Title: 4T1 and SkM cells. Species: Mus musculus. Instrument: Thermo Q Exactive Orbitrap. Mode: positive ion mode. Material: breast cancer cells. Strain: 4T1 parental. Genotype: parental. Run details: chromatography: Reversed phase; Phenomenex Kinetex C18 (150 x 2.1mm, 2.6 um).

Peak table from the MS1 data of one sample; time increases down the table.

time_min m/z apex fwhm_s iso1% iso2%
3.90 295.941 2.3e5 9 - -
3.90 313.907 1.4e5 3 - -
3.90 140.011 3.7e5 7 - -
3.90 212.986 3.2e5 3 - -
3.90 171.034 1.8e5 21 - -
3.91 106.086 2.3e5 6 - -
3.91 72.081 1.8e5 21 - -
3.91 103.050 1.5e5 4 - -
3.92 308.857 2.1e5 9 - -
3.92 190.967 1.4e5 9 - -
3.92 199.975 4.2e5 3 - -
3.92 705.222 2.3e5 2 - -
3.92 705.138 2.0e5 3 - -
3.92 130.086 1.2e5 4 - -
3.92 87.004 1.1e5 6 - -
3.92 137.046 1.0e5 4 - -
3.92 149.023 8.4e4 2 - -
3.93 131.930 4.3e5 25 - -
3.93 285.399 1.4e5 6 - -
3.93 138.989 1.4e5 4 - -
3.93 156.994 3.6e5 9 - -
3.93 120.025 2.3e5 5 - -
3.93 241.001 1.9e5 6 - -
3.93 769.060 1.6e5 3 - -
3.93 303.883 1.5e5 10 - -
3.94 89.002 2.4e5 4 - -
3.94 139.996 1.9e5 9 - -
3.94 242.022 1.5e5 14 - -
3.94 99.514 1.3e5 6 - -
3.95 90.005 3.6e5 8 - -
3.95 131.023 1.7e5 5 - -
3.95 249.434 1.2e5 4 - -
3.95 127.023 1.9e5 9 - -
3.96 72.937 4.7e5 3 - -
3.96 96.961 4.3e5 9 - -
3.96 222.016 3.9e5 8 - -
3.96 173.960 3.2e5 11 - -
3.96 327.918 2.3e5 9 - -
3.96 189.489 2.3e5 8 - -
3.96 234.459 2.1e5 7 - -
3.96 341.923 2.1e5 14 - -
3.96 213.946 2.0e5 3 - -
3.96 331.915 2.0e5 11 - -
3.96 146.081 1.5e5 13 - -
3.96 103.037 1.5e5 9 - -
3.96 310.854 1.4e5 7 - -
3.96 316.891 1.4e5 6 - -
3.96 461.813 1.3e5 8 - -
3.96 223.014 1.3e5 3 - -
3.96 246.861 1.2e5 2 - -
3.96 305.899 1.1e5 3 - -
3.96 285.893 1.1e5 3 - -
3.96 129.536 4.3e5 17 - -
3.96 169.006 3.4e5 15 - -
3.96 150.112 2.8e5 7 - -
3.96 313.928 2.5e5 6 - -
3.96 108.015 2.4e5 6 - -
3.96 188.457 1.6e5 9 - -
3.96 129.959 1.5e5 10 - -
3.96 100.932 1.3e5 4 - -
3.96 199.000 9.5e4 4 - -
3.97 651.129 3.8e5 3 - -
3.97 145.986 2.8e5 11 - -
3.97 107.517 2.2e5 9 - -
3.97 183.982 2.2e5 20 - -
3.97 150.056 2.0e5 13 - -
3.97 162.472 1.7e5 3 - -
3.97 301.886 1.6e5 3 - -
3.97 249.939 1.6e5 11 - -
3.97 113.036 1.5e5 5 - -
3.97 103.955 1.5e5 12 - -
3.97 304.891 1.1e5 2 - -
3.97 114.961 1.0e5 25 - -
3.97 271.916 3.6e5 33 - -
3.97 184.485 2.4e5 4 - -
3.97 67.996 1.6e5 6 - -
3.97 150.988 9.6e4 12 - -
3.98 162.983 1.0e5 5 - -
3.98 705.222 1.5e5 3 - -
3.98 159.989 9.4e4 12 - -
3.99 122.964 2.2e5 9 - -
3.99 175.957 1.6e5 2 - -
3.99 110.053 1.2e5 8 - -
4.00 138.495 4.4e5 12 - -
4.00 136.062 1.9e5 19 - -
4.00 98.016 1.7e5 14 - -
4.00 133.927 1.6e5 14 - -
4.00 127.972 1.5e5 5 - -
4.00 188.511 9.3e4 3 - -
4.00 405.823 8.6e4 11 - -
4.00 99.010 3.9e5 27 - -
4.00 69.495 1.2e5 4 - -
4.00 157.028 1.2e5 8 - -
4.00 118.047 1.0e5 6 - -
4.00 179.991 9.9e4 4 - -
4.01 98.994 1.1e5 3 - -
4.01 769.152 1.9e5 5 - -
4.01 81.517 1.2e5 3 - -
4.01 224.996 1.1e5 2 - -
4.01 163.984 1.1e5 4 - -
4.01 137.964 7.1e4 4 - -
4.02 705.307 1.7e5 7 - -
4.02 213.946 1.5e5 9 - -
4.02 89.011 1.4e5 5 - -
4.02 117.529 1.2e5 18 - -
4.02 216.983 1.2e5 6 - -
4.02 147.984 1.1e5 5 - -
4.02 123.545 1.1e5 4 - -
4.02 185.007 1.0e5 4 - -
4.02 118.028 9.8e4 3 - -
4.02 165.994 9.2e4 12 - -
4.02 189.980 1.8e5 14 - -
4.02 768.968 1.4e5 2 - -
4.02 109.986 9.0e4 10 - -
4.03 91.008 1.0e5 4 - -
4.03 109.996 7.8e4 3 - -
4.03 769.241 1.3e5 3 - -
4.03 209.946 1.0e5 13 - -
4.04 80.049 8.5e4 8 - -
4.04 175.957 1.0e5 2 - -
4.04 359.818 9.0e4 3 - -
4.05 300.920 1.5e5 17 - -
4.05 125.071 1.1e5 10 - -
4.05 164.136 8.4e4 3 - -
4.05 119.036 1.6e5 6 - -
4.05 223.014 1.0e5 8 - -
4.05 198.010 7.9e4 2 - -
4.06 119.089 9.0e4 8 - -
4.06 355.876 7.0e4 2 - -
4.06 143.040 3.5e5 25 - -
4.06 191.978 1.1e5 10 - -
4.06 190.979 1.1e5 10 - -
4.07 202.016 1.6e5 11 - -
4.07 224.996 1.4e5 3 - -
4.07 83.517 1.0e5 3 - -
4.07 142.985 9.1e4 4 - -
4.07 179.991 8.0e4 2 - -
4.07 140.015 7.3e4 5 - -
4.07 101.984 5.9e4 4 - -
4.07 372.941 5.3e4 4 - -
4.07 120.015 1.4e5 3 - -
4.07 246.861 9.9e4 11 - -
4.07 184.018 7.8e4 3 - -
4.07 94.547 7.0e4 3 - -
4.07 98.995 6.3e4 7 - -
4.07 125.956 6.3e4 3 - -
4.08 159.986 8.6e4 8 - -
4.08 110.115 8.2e4 4 - -
4.09 132.035 4.4e5 4 - -
4.09 208.971 1.3e5 3 - -
4.09 133.033 1.3e5 5 - -
4.09 69.495 1.2e5 3 - -
4.09 126.536 1.2e5 20 - -
4.09 115.527 7.7e4 3 - -
4.09 290.912 5.7e4 2 - -
4.09 100.956 5.6e4 2 - -
4.09 89.002 1.5e5 11 - -
4.09 378.979 7.8e4 2 - -
4.09 161.995 7.6e4 3 - -
4.09 96.514 6.8e4 4 - -
4.10 168.484 4.6e5 10 20 -
4.10 261.491 8.6e4 2 - -
4.10 188.512 9.3e4 6 - -
4.10 167.486 8.2e4 3 - -
4.10 283.263 6.8e4 2 - -
4.11 138.991 2.3e5 4 - -
4.11 162.472 9.7e4 9 - -
4.11 147.984 6.6e4 4 - -
4.11 174.988 6.4e4 3 - -
4.11 271.894 9.1e4 3 - -
4.11 85.067 7.8e4 5 - -
4.11 199.180 7.0e4 2 - -
4.12 113.035 1.6e5 4 - -
4.12 259.894 6.6e4 5 - -
4.12 717.473 6.6e4 1 - -
4.12 109.991 1.3e5 3 - -
4.12 142.986 7.7e4 4 - -
4.12 355.876 7.0e4 4 - -
4.13 153.998 3.8e5 16 - -
4.13 69.994 9.3e4 6 - -
4.13 217.998 2.7e5 12 - -
4.13 156.994 2.3e5 8 - -
4.13 117.934 1.5e5 12 - -
4.13 285.893 1.3e5 12 - -
4.13 332.886 1.2e5 6 - -
4.13 129.951 1.2e5 9 - -
4.13 176.499 1.1e5 6 - -
4.13 318.907 8.9e4 21 - -
4.13 217.954 8.6e4 13 - -
4.13 195.123 8.0e4 3 - -
4.13 212.949 6.2e4 1 - -
4.14 72.937 4.7e5 12 - -
4.14 127.967 3.6e5 15 - -
4.14 138.991 2.8e5 2 - -
4.14 126.955 2.5e5 14 - -
4.14 258.886 2.1e5 10 - -
4.14 404.816 2.0e5 8 - -
4.14 172.996 1.8e5 9 - -
4.14 138.988 1.7e5 6 - -
4.14 288.919 1.6e5 14 - -
4.14 296.859 1.5e5 9 - -
4.14 206.938 1.4e5 6 - -
4.14 115.017 1.4e5 9 - -
4.14 131.023 1.1e5 6 - -
4.14 129.954 9.9e4 11 - -
4.14 118.028 8.0e4 12 - -
4.14 124.978 7.9e4 3 - -
4.14 297.917 7.7e4 11 - -
4.14 200.984 6.3e4 5 - -
4.14 156.976 2.4e5 10 - -
4.14 225.987 2.1e5 13 - -
4.14 100.932 1.6e5 28 - -
4.14 245.993 1.0e5 6 - -
4.14 199.000 1.0e5 11 - -
4.14 260.924 1.0e5 8 - -
4.14 359.818 9.3e4 6 - -
4.14 179.991 6.9e4 6 - -
4.14 104.512 6.7e4 4 - -
4.14 175.500 5.8e4 3 - -
4.14 173.997 5.1e4 6 - -
4.15 122.964 9.4e4 8 - -
4.15 190.993 3.6e5 19 - -
4.15 89.008 3.5e5 8 - -
4.15 167.982 1.8e5 11 - -
4.15 274.901 1.4e5 8 - -
4.15 173.001 1.3e5 22 - -
4.15 112.955 1.2e5 15 - -
4.15 160.965 1.1e5 4 - -
4.15 277.860 9.4e4 3 - -
4.15 191.962 8.4e4 3 - -
4.15 271.894 8.3e4 4 - -
4.15 306.892 7.7e4 11 - -
4.15 92.503 6.3e4 3 - -
4.15 303.893 5.6e4 2 - -
4.15 139.075 5.2e4 3 - -
4.16 147.970 4.7e5 10 - -
4.16 112.520 4.5e5 10 - -
4.16 294.862 3.8e5 13 - -
4.16 197.001 3.4e5 12 - -
4.16 142.962 2.1e5 14 - -
4.16 189.959 1.9e5 12 - -
4.16 302.896 1.8e5 11 - -
4.16 159.962 1.6e5 20 - -
4.16 67.996 1.6e5 6 - -
4.16 142.959 1.5e5 16 - -
4.16 109.989 1.4e5 9 - -
4.16 316.914 1.4e5 12 - -
4.16 91.007 1.1e5 6 - -
4.16 142.983 9.7e4 5 - -
4.16 371.933 6.5e4 5 - -
4.16 608.088 6.4e4 19 - -
4.16 214.003 3.7e5 14 - -
4.16 154.967 2.6e5 18 - -
4.16 193.989 1.5e5 29 - -
4.16 170.469 1.5e5 10 - -
4.16 145.929 8.5e4 15 - -
4.16 235.973 8.3e4 4 - -
4.16 238.927 7.4e4 13 - -
4.16 172.991 6.7e4 7 - -
4.17 162.998 2.7e5 19 - -
4.17 220.935 2.3e5 6 - -
4.17 187.960 1.9e5 7 - -
4.17 120.015 1.1e5 6 - -
4.17 126.989 7.7e4 5 - -
4.18 277.965 1.7e5 10 - -
4.18 82.022 1.4e5 9 - -
4.18 170.981 1.0e5 9 - -
4.18 143.034 6.5e4 12 - -
4.18 241.998 1.6e5 12 - -
4.18 85.048 9.1e4 11 - -
4.18 78.500 6.7e4 4 - -
4.19 303.883 2.8e5 13 - -
4.19 155.974 2.5e5 31 - -
4.19 449.813 1.1e5 7 - -
4.19 190.003 8.6e4 9 - -
4.19 248.901 7.0e4 8 - -
4.19 191.956 6.5e4 3 - -
4.19 388.843 6.3e4 3 - -
4.19 133.520 6.1e4 5 - -
4.19 198.996 4.8e4 4 - -
4.19 138.991 3.2e5 7 - -
4.19 184.961 2.9e5 15 - -
4.19 146.961 1.3e5 21 - -
4.19 275.888 1.2e5 10 - -
4.19 94.546 6.7e4 7 - -
4.19 126.030 5.0e4 3 - -
4.19 135.531 4.5e4 2 - -
4.20 159.989 6.7e4 4 - -
4.20 90.091 5.0e4 3 - -
4.20 110.052 5.0e4 2 - -
4.20 148.018 5.6e4 2 - -
4.20 103.532 5.5e4 4 - -
4.21 213.946 6.9e4 5 - -
4.21 140.982 5.6e4 4 - -
4.21 132.065 4.9e4 4 - -
4.21 100.039 5.9e4 2 - -
4.21 113.518 3.6e4 4 - -
4.22 230.982 1.7e5 19 - -
4.22 303.058 1.3e5 12 - -
4.22 84.057 2.7e5 2 - -
4.22 288.891 6.6e4 3 - -
4.22 142.986 5.4e4 5 - -
4.23 92.503 6.0e4 3 - -
4.23 190.988 4.0e4 3 - -
4.23 112.985 3.9e4 5 - -
4.23 109.042 6.1e4 5 - -
4.23 101.060 5.7e4 2 - -
4.24 123.049 3.7e5 6 - -
4.24 142.984 4.5e4 14 - -
4.24 204.967 3.1e5 21 - -
4.24 105.016 9.2e4 5 - -
4.24 120.025 4.7e4 3 - -
4.24 209.043 4.5e4 3 - -
4.24 85.065 4.2e4 3 - -
4.25 114.967 4.5e5 33 - -
4.25 236.938 2.0e5 21 - -
4.25 254.949 7.6e4 23 - -
4.25 124.978 6.6e4 15 - -
4.25 137.964 5.1e4 3 - -
4.25 145.954 4.8e4 4 - -
4.26 84.057 2.2e5 4 - -
4.26 193.930 1.3e5 36 - -
4.26 172.152 5.9e4 4 - -
4.26 187.126 5.7e4 2 - -
4.26 249.970 4.9e4 2 - -
4.26 378.980 4.6e4 1 - -
4.26 261.491 4.3e4 2 - -
4.26 247.964 4.1e4 3 - -
4.26 143.107 3.7e4 4 - -
4.26 372.941 3.6e4 3 - -
4.26 191.962 6.5e4 2 - -
4.26 196.039 6.0e4 14 - -
4.26 289.926 4.4e4 2 - -
4.26 417.846 3.9e4 2 - -
4.27 139.998 8.6e4 3 - -
4.27 354.285 4.4e4 3 - -
4.27 77.500 4.0e4 5 - -
4.27 215.984 8.0e4 7 - -
4.27 128.971 6.8e4 19 - -
4.27 186.018 5.8e4 2 - -
4.28 267.901 5.4e4 6 - -
4.28 83.517 5.2e4 1 - -
4.29 139.963 4.2e5 40 - -
4.29 142.962 2.0e5 19 - -
4.29 138.991 1.7e5 2 - -
4.29 305.899 1.0e5 10 - -
4.29 259.894 8.6e4 9 - -
4.29 126.989 6.6e4 6 - -
4.29 115.039 5.9e4 1 - -
4.29 99.515 5.9e4 4 - -
4.29 405.009 5.2e4 4 - -
4.29 126.055 5.2e4 4 - -
4.29 142.123 4.7e4 6 - -
4.29 112.076 4.1e4 5 - -
4.29 91.007 3.5e4 3 - -
4.29 112.520 1.7e5 3 - -
4.29 201.972 6.5e4 9 - -
4.30 94.065 5.3e4 7 - -
4.30 100.510 4.8e5 29 - -
4.30 235.959 5.2e4 9 - -
4.31 99.514 1.2e5 5 - -
4.31 174.976 7.9e4 11 - -
4.31 101.527 6.2e4 2 - -
4.31 129.091 3.8e4 3 - -
4.31 88.509 3.6e5 2 - -
4.31 91.524 5.7e4 3 - -
4.32 96.961 3.9e5 2 - -
4.32 117.028 3.5e5 9 - -
4.32 84.057 1.9e5 9 - -
4.32 98.016 1.6e5 17 - -
4.32 130.977 9.6e4 22 - -
4.32 126.989 9.2e4 2 - -
4.32 101.509 9.0e4 10 - -
4.32 91.024 8.4e4 6 - -
4.32 103.037 7.0e4 10 - -
4.32 104.532 6.2e4 1 - -
4.32 193.504 6.1e4 3 - -
4.32 69.994 5.3e4 4 - -
4.32 236.956 4.4e4 2 - -
4.32 168.990 4.3e4 4 - -
4.33 72.937 3.2e5 4 - -
4.33 138.480 2.1e5 25 - -
4.33 125.964 1.6e5 38 - -
4.33 160.969 6.4e4 23 - -
4.33 91.027 3.8e5 7 - -
4.33 177.980 7.6e4 16 - -
4.33 290.912 6.7e4 16 - -
4.33 211.940 6.0e4 13 - -
4.33 139.999 5.9e4 7 - -
4.33 190.988 5.8e4 20 - -
4.33 104.512 4.6e4 5 - -
4.33 199.169 4.4e4 3 - -
4.33 164.067 3.3e4 2 - -
4.34 141.978 4.5e4 3 - -
4.35 212.985 5.5e4 3 - -
4.35 288.890 4.7e4 4 - -
4.35 168.010 4.6e4 4 - -
4.35 87.004 3.0e5 18 - -
4.35 100.014 1.1e5 12 - -
4.35 77.001 7.6e4 14 - -
